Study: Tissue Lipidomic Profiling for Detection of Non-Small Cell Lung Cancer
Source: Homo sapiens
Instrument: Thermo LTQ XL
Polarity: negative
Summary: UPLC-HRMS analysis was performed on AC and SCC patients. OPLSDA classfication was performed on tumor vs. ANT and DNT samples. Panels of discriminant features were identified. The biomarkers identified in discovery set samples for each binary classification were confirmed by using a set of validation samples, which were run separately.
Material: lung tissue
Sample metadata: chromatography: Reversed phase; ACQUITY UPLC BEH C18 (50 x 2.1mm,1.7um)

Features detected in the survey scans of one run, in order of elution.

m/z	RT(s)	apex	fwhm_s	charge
119.0337	30	6.2e5	11	-
211.9704	30	5.9e5	9	-
176.0088	30	5.7e5	7	-
224.9989	31	2.5e7	8	1
135.0301	31	9.2e6	11	-
201.0375	31	9.1e6	8	1
269.0879	31	5.4e6	8	1
146.9819	31	5.1e6	9	-
186.0448	31	4.2e6	7	1
171.0629	31	3.3e6	8	1
131.0114	31	3.0e6	8	-
129.0157	31	2.0e6	8	-
196.9099	31	1.8e6	11	-
148.9790	31	1.8e6	9	-
271.1035	31	1.6e6	12	1
118.0496	31	1.4e6	14	-
241.9603	31	1.2e6	9	-
174.0011	31	1.1e6	8	-
240.9730	31	1.1e6	8	-
185.9931	31	1.0e6	7	-
272.1869	31	1.0e6	12	-
164.0707	31	9.7e5	13	-
236.0150	31	9.5e5	14	-
316.9481	31	9.1e5	10	-
236.0209	31	8.5e5	8	-
111.0187	31	8.1e5	15	-
137.0345	31	7.5e5	11	-
310.1146	31	6.7e5	8	-
240.9286	31	6.3e5	11	-
104.0339	31	6.3e5	15	-
282.9580	31	6.0e5	9	-
239.0150	31	6.0e5	8	-
157.0108	32	7.9e6	9	1
505.1860	32	2.5e6	8	1
179.0553	32	2.4e6	14	-
132.0290	32	1.6e6	20	-
277.0737	32	1.3e6	15	1
130.0861	32	1.1e6	13	-
230.0642	32	8.9e5	9	-
191.9941	32	7.9e5	12	-
103.0387	32	7.6e5	12	-
254.9055	32	7.5e5	9	-
216.0485	32	7.5e5	9	-
187.0969	32	7.4e5	14	-
186.1128	32	7.2e5	13	-
172.0218	32	7.0e5	9	-
228.1602	32	6.7e5	9	-
131.0450	32	6.6e5	12	-
172.9849	32	6.4e5	8	-
121.0282	32	6.1e5	28	-
353.1609	34	6.0e6	9	1
233.0850	34	2.6e6	11	1
242.1760	34	2.2e6	11	1
161.0445	34	7.2e5	18	-
421.1477	34	7.0e5	8	-
138.0185	34	6.4e5	12	-
251.9891	34	5.9e5	9	-
235.1007	36	3.3e6	12	1
223.1009	36	1.2e6	12	-
207.1022	36	7.9e5	10	-
128.9583	36	7.1e5	14	-
239.0923	36	6.6e5	9	-
348.2314	36	6.5e5	10	-
364.2265	36	5.8e5	9	-
461.0336	38	1.6e6	6	-
463.0305	38	1.6e6	6	1
471.0621	38	1.3e6	8	1
323.1503	38	1.1e6	8	1
539.0496	38	1.1e6	8	1
498.9306	38	1.1e6	10	-
209.0849	38	7.1e5	12	-
692.1241	38	6.3e5	10	1
293.1760	39	1.3e6	9	-
131.0814	39	7.7e5	22	-
173.1035	41	1.9e6	20	1
666.0612	43	5.0e7	9	1
265.1480	43	1.3e7	9	1
297.1531	43	4.7e6	9	1
664.0659	43	2.6e6	8	1
154.0611	43	1.8e6	26	-
311.2231	43	8.1e5	13	1
259.0224	43	7.3e5	28	-
168.0422	43	6.7e5	20	-
140.0106	43	6.3e5	26	-
309.2073	43	5.9e5	11	-
309.1744	45	2.9e6	7	1
311.1690	46	1.6e7	9	1
233.1544	46	7.7e5	9	1
217.0480	47	2.9e6	22	1
353.2006	47	1.6e6	11	1
619.2898	47	1.4e6	11	1
555.2731	47	5.9e5	9	1
397.2266	48	8.7e5	9	1
319.2280	49	7.2e5	12	1
170.8323	49	6.6e5	14	-
325.1846	51	1.1e7	10	1
293.1795	51	6.9e6	9	1
524.2783	51	3.0e6	8	1
507.2732	51	1.4e6	9	1
588.3313	53	1.5e6	10	1
500.2787	55	1.6e7	11	1
564.3311	55	1.7e6	9	1
269.2122	55	1.5e6	11	1
528.2734	55	7.1e5	9	1
339.2001	56	6.7e6	12	1
476.2784	56	1.5e6	12	1
337.2058	56	1.1e6	9	1
526.2946	56	1.1e6	12	1
571.2894	56	6.2e5	11	1
597.3053	58	1.0e6	8	1
473.2828	60	2.6e6	10	1
522.2838	60	2.2e6	10	1
483.2731	60	1.1e6	9	1
381.2318	60	7.8e5	9	1
509.2886	62	4.9e6	10	1
489.2778	62	4.6e6	9	1
592.3263	62	9.7e5	19	1
608.3578	63	1.0e6	15	1
450.2628	63	5.7e5	11	1
540.3311	65	1.3e7	11	1
638.3683	66	1.1e6	11	1
566.3468	67	3.0e6	10	1
528.3098	67	1.7e6	10	1
452.2785	69	2.5e6	11	1
634.3735	69	5.8e5	16	-
478.2941	71	5.7e6	10	1
550.3156	71	1.5e6	12	1
713.3524	71	6.2e5	10	1
321.2107	73	2.3e6	15	1
702.3632	73	6.6e5	14	1
133.0130	75	8.0e6	13	1
339.2000	75	4.9e6	10	1
325.1845	75	2.2e6	12	1
323.0792	75	2.0e6	34	1
311.1688	75	1.5e6	11	-
293.1796	75	1.0e6	12	-
375.2306	75	8.5e5	10	-
115.0023	75	6.7e5	14	-
532.3046	75	6.4e5	12	1
481.3535	75	6.3e5	10	-
381.2319	75	5.9e5	10	-
293.0686	75	5.8e5	32	-
626.3475	75	5.7e5	12	1
436.2835	77	1.1e7	9	1
191.0190	77	5.6e6	31	1
599.3209	77	4.8e6	11	1
524.2995	77	4.4e6	10	1
297.2435	77	3.1e6	10	1
534.3204	77	1.9e6	9	1
390.2685	77	1.7e6	8	1
265.1479	77	1.4e6	11	1
636.3522	77	1.2e6	9	1
365.2368	77	1.1e6	8	-
640.3629	77	1.0e6	11	1
401.2463	77	1.0e6	8	-
697.3577	77	8.3e5	10	1
526.3517	77	7.6e5	9	1
578.3474	77	7.3e5	11	1
618.3419	77	6.0e5	19	1
628.3627	77	5.9e5	12	-
584.3364	79	1.1e6	8	-
129.0180	79	6.8e5	45	-
552.3675	79	5.9e5	9	1
511.3043	81	3.6e6	9	1
462.2993	81	2.8e6	11	1
174.9551	82	7.9e5	256	-
844.4620	90	1.5e6	14	1
425.3274	90	8.5e5	14	-
568.3622	92	5.2e6	12	1
602.3470	92	3.2e6	12	1
451.2837	92	1.4e6	10	-
391.2853	92	1.0e6	12	-
321.2107	92	1.0e6	15	-
584.3359	92	9.9e5	16	1
632.3578	92	8.1e5	14	-
588.3321	92	8.0e5	12	-
702.3995	92	7.2e5	14	1
716.4151	92	6.0e5	18	1
700.3849	92	6.0e5	15	-
303.2330	93	1.5e7	10	1
419.2569	93	8.7e6	10	1
612.3677	93	5.1e6	11	1
604.3627	93	4.2e6	14	1
297.2435	93	3.9e6	13	1
271.2278	93	3.8e6	13	1
600.3675	93	3.4e6	12	1
369.3010	93	3.3e6	10	1
576.3312	93	3.1e6	13	1
586.3518	93	2.9e6	12	1
311.1688	93	2.7e6	16	1
450.2991	93	2.6e6	10	1
327.2330	93	2.6e6	12	-
594.3414	93	2.4e6	10	1
560.3359	93	2.1e6	16	1
265.1479	93	2.1e6	18	-
590.3472	93	2.0e6	14	1
349.2419	93	2.0e6	10	-
562.3519	93	1.8e6	12	1
443.3171	93	1.8e6	11	1
636.3896	93	1.8e6	17	1
